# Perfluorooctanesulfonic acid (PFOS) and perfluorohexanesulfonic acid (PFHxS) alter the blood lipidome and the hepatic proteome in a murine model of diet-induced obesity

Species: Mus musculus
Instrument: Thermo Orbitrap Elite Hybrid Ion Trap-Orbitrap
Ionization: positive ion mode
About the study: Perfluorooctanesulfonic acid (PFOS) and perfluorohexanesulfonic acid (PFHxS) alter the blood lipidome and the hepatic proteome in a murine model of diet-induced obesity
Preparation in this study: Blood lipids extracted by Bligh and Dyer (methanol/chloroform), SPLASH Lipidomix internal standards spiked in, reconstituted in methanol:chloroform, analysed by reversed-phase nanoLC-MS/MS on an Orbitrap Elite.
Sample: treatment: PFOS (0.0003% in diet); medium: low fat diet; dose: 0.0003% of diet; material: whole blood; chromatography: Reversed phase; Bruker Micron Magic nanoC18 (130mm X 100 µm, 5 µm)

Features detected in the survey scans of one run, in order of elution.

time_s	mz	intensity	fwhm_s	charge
1994	609.309	8.3e2	50	-
1994	366.197	6.9e2	13	-
1994	397.220	6.9e2	7	-
1996	377.258	4.7e3	20	-
1996	477.282	1.5e3	81	-
1996	473.146	1.3e3	32	-
1996	495.256	7.5e2	38	-
1998	703.260	1.6e3	11	-
1998	401.000	1.3e3	21	-
1998	732.965	9.0e2	46	-
2000	350.251	9.3e2	22	-
2000	549.037	8.7e2	52	-
2002	380.200	2.5e3	10	-
2002	401.215	1.2e3	23	-
2002	414.236	1.2e3	7	-
2002	479.261	1.1e3	35	-
2002	477.034	9.8e2	58	-
2002	369.152	7.6e2	22	-
2004	428.891	2.7e3	10	-
2004	452.869	2.5e3	28	-
2004	454.867	2.1e3	5	-
2004	421.329	1.7e3	71	-
2004	680.425	1.4e3	102	2
2004	415.272	1.3e3	73	-
2004	666.926	1.2e3	77	-
2004	692.405	8.0e2	13	-
2004	461.251	7.9e2	25	-
2005	357.072	1.3e4	24	-
2005	361.032	2.0e3	58	-
2005	536.239	2.0e3	9	-
2005	710.952	9.9e2	84	2
2005	387.178	7.8e2	21	-
2005	471.078	7.6e2	22	-
2005	561.339	7.3e2	59	-
2007	385.092	2.2e3	9	-
2007	414.080	1.8e3	37	-
2007	479.298	1.2e3	64	-
2007	413.058	1.1e3	40	-
2007	577.333	8.4e2	27	-
2007	477.016	8.3e2	33	-
2007	420.244	8.3e2	9	-
2007	411.253	8.1e2	15	-
2007	507.256	7.2e2	11	-
2007	493.277	7.0e2	34	-
2009	381.188	2.2e3	119	-
2009	455.087	1.3e3	9	-
2009	351.251	1.2e3	42	-
2009	381.152	1.1e3	90	-
2009	473.251	9.9e2	48	-
2009	525.267	8.9e2	63	-
2009	384.080	7.8e2	32	-
2010	383.204	2.7e3	45	-
2010	407.204	1.9e3	100	-
2010	476.019	1.4e3	73	-
2010	702.438	1.2e3	120	-
2010	437.251	8.4e2	19	-
2010	421.183	8.1e2	62	-
2010	699.930	7.6e2	25	-
2010	371.220	7.0e2	16	-
2012	375.214	1.1e4	32	-
2012	393.087	9.6e3	42	1
2012	471.130	4.2e3	46	1
2012	365.136	4.0e3	97	1
2012	357.203	3.7e3	82	1
2012	419.240	3.0e3	145	-
2012	393.225	2.6e3	110	-
2012	367.173	2.4e3	94	-
2012	379.208	1.8e3	99	-
2012	353.194	1.7e3	98	-
2012	365.230	1.6e3	85	-
2012	383.167	1.3e3	93	-
2012	397.096	1.2e3	67	-
2012	407.168	1.1e3	26	-
2012	645.254	1.1e3	11	-
2012	351.086	1.0e3	21	-
2012	350.202	9.7e2	56	-
2012	371.204	9.6e2	25	-
2012	441.261	8.1e2	22	-
2012	467.262	7.4e2	81	-
2016	431.261	5.4e3	22	1
2016	351.178	5.0e3	91	-
2016	359.240	3.4e3	88	-
2016	365.157	2.5e3	89	-
2016	449.149	2.3e3	60	-
2016	363.214	2.3e3	106	-
2016	627.243	2.1e3	22	-
2016	367.209	2.0e3	121	-
2016	503.318	2.0e3	22	-
2016	423.199	1.4e3	125	-
2016	363.022	1.3e3	82	-
2016	688.939	1.1e3	90	-
2016	427.230	1.1e3	28	-
2016	429.245	9.8e2	20	-
2016	382.044	9.6e2	46	-
2016	659.234	9.4e2	46	-
2020	414.269	1.3e4	66	-
2020	399.021	7.3e3	88	1
2020	430.888	5.1e3	17	-
2020	475.018	4.2e3	84	-
2020	401.036	4.1e3	49	1
2020	373.220	2.8e3	78	-
2020	385.235	2.7e3	107	1
2020	379.172	1.9e3	89	-
2020	409.115	1.5e3	45	-
2020	375.178	1.5e3	60	-
2020	363.141	1.5e3	55	-
2020	369.225	1.3e3	116	-
2020	378.233	1.2e3	54	-
2020	437.214	1.1e3	138	-
2020	371.183	1.1e3	44	-
2020	593.329	1.1e3	76	-
2020	787.523	8.5e2	136	-
2020	427.246	8.2e2	30	-
2020	425.251	7.4e2	40	-
2024	387.155	6.8e3	19	-
2024	363.177	3.5e3	96	-
2024	503.133	3.1e3	32	-
2024	427.147	2.6e3	19	-
2024	391.209	2.5e3	104	-
2024	365.105	1.9e3	101	-
2024	353.157	1.9e3	84	-
2024	360.264	1.6e3	17	-
2024	397.183	1.6e3	71	-
2024	373.140	1.6e3	69	-
2024	381.021	1.4e3	119	-
2024	369.125	1.4e3	116	-
2024	443.297	8.9e2	31	-
2024	732.964	8.6e2	26	-
2024	465.246	8.3e2	71	-
2024	383.308	8.2e2	46	-
2024	467.225	7.2e2	83	-
2027	361.162	2.1e3	37	-
2027	501.086	1.7e3	52	-
2027	383.241	1.4e3	16	-
2027	417.224	1.2e3	143	-
2027	441.104	1.1e3	153	-
2027	449.251	1.0e3	82	-
2027	387.214	9.9e2	20	-
2027	447.271	9.4e2	38	-
2027	477.016	8.8e2	16	-
2027	431.240	8.6e2	107	-
2027	543.328	8.2e2	33	-
2029	414.061	3.8e3	95	-
2029	365.193	3.8e3	105	-
2029	389.193	2.4e3	58	-
2029	373.199	2.4e3	89	-
2029	362.237	2.0e3	143	-
2029	383.156	1.8e3	26	-
2029	393.188	1.6e3	98	-
2029	385.005	1.5e3	90	-
2029	874.572	1.1e3	164	-
2029	387.235	1.1e3	90	-
2029	396.068	1.1e3	138	-
2029	350.166	1.0e3	57	-
2029	487.303	1.0e3	77	-
2029	398.042	9.8e2	44	-
2029	383.098	9.7e2	46	-
2029	375.251	9.3e2	38	-
2031	381.101	6.9e3	158	-
2031	367.992	2.4e3	178	-
2031	461.287	2.0e3	159	-
2031	397.275	1.9e3	152	-
2031	381.261	1.9e3	62	-
2031	353.146	1.7e3	27	-
2031	395.168	1.6e3	116	-
2031	482.154	1.4e3	121	-
2031	426.218	1.2e3	58	-
2031	658.412	1.1e3	124	-
2031	352.182	1.1e3	79	-
2031	385.183	8.4e2	24	-
2031	367.246	8.2e2	42	-
2031	420.243	7.7e2	13	-
2034	491.050	1.0e4	135	1
2034	742.493	2.1e3	154	-
2034	459.078	2.0e3	106	-
2034	407.240	1.6e3	117	-
2034	427.282	1.5e3	92	-
2034	389.230	1.3e3	146	-
2034	433.220	1.3e3	90	-
2034	462.202	7.8e2	9	-
2034	404.249	7.4e2	17	-
2037	359.218	4.2e3	97	1
2037	501.108	1.8e3	11	-
2037	369.188	1.8e3	101	-
2037	698.467	1.3e3	162	-
2037	391.173	1.1e3	74	-
2037	503.085	8.4e2	21	-
2039	361.234	9.0e3	148	-
2039	455.225	6.3e3	11	-
2039	351.214	4.8e3	79	-
2039	419.994	2.5e3	129	-
2039	618.154	1.8e3	23	-
2039	395.204	1.5e3	103	-
2039	417.261	1.5e3	161	-
2039	471.219	1.4e3	57	-
2039	415.232	1.4e3	18	-
2039	397.221	1.4e3	42	-
2039	381.224	1.1e3	145	-
2039	439.088	8.9e2	40	-
2039	773.492	8.9e2	20	-
